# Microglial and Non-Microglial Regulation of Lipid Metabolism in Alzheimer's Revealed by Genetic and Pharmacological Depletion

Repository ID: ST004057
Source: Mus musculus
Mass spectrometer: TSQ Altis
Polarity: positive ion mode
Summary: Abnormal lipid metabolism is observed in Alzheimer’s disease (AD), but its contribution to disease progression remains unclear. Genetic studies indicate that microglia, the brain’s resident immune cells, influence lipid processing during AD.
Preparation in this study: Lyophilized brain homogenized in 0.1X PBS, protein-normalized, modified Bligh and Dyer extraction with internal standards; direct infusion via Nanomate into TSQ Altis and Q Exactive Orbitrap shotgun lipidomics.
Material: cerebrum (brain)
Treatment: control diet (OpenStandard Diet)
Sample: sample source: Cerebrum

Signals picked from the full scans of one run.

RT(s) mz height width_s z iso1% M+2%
56 553.3 2.7e4 4 - - -
56 593.1 2.4e4 8 - - -
56 899.9 2.0e4 6 - - -
56 554.1 1.9e4 10 1 57 -
56 899.1 1.9e4 4 - - -
56 917.6 1.4e4 7 - - -
57 515.3 2.8e4 5 - - -
57 589.0 1.9e4 7 - - -
57 539.7 1.5e4 7 - - -
57 568.8 1.2e4 8 - - -
58 506.1 2.7e4 5 - - -
58 510.2 2.6e4 4 - - -
58 698.1 2.3e4 6 - - -
59 518.8 3.8e4 6 - - -
59 528.3 1.9e4 3 - - -
59 518.0 1.8e4 6 - - -
303 951.5 1.6e5 246 - - -
303 889.4 1.3e5 244 - - -
303 608.2 1.1e5 248 - - -
304 967.4 1.5e5 3 - - -
304 870.2 1.2e5 246 - - -
305 625.7 1.4e5 245 - - -
305 947.2 1.4e5 8 - - -
305 976.6 1.5e5 249 - - -
305 978.1 1.4e5 5 1 87 -
306 685.0 1.3e5 248 - - -
309 996.2 1.3e5 249 - - -
309 918.0 1.4e5 255 - - -
310 949.1 1.5e5 5 - - -
311 930.2 1.5e5 7 - - -
317 961.1 1.5e5 10 - - -
318 879.1 1.3e5 7 - - -
319 627.0 1.2e5 6 - - -
323 627.8 1.4e5 6 - - -
324 869.2 1.4e5 6 - - -
329 954.5 1.5e5 5 - - -
331 623.9 1.4e5 8 - - -
333 607.8 1.5e5 7 - - -
337 950.8 1.6e5 6 - - -
337 928.3 1.5e5 17 - - -
341 666.0 1.4e5 12 - - -
347 987.4 1.6e5 6 - - -
348 974.2 1.6e5 10 - - -
348 889.1 1.2e5 6 - - -
354 665.0 1.4e5 7 - - -
362 610.2 1.5e5 14 - - -
370 905.2 1.4e5 6 - - -
371 626.1 1.6e5 13 - - -
371 728.3 1.4e5 8 - - -
374 650.0 1.1e5 7 - - -
375 917.2 1.2e5 3 - - -
376 671.1 1.3e5 6 - - -
377 662.1 1.4e5 3 - - -
381 713.0 1.4e5 6 - - -
383 608.7 1.5e5 12 - - -
384 606.8 1.5e5 6 - - -
387 955.9 1.6e5 3 - - -
395 638.1 1.5e5 6 - - -
397 664.0 1.5e5 30 - - -
398 606.9 1.5e5 6 - - -
399 891.2 1.3e5 8 - - -
401 636.2 1.6e5 6 - - -
404 643.7 1.6e5 4 - - -
404 956.2 1.5e5 7 - - -
413 714.1 1.6e5 4 - - -
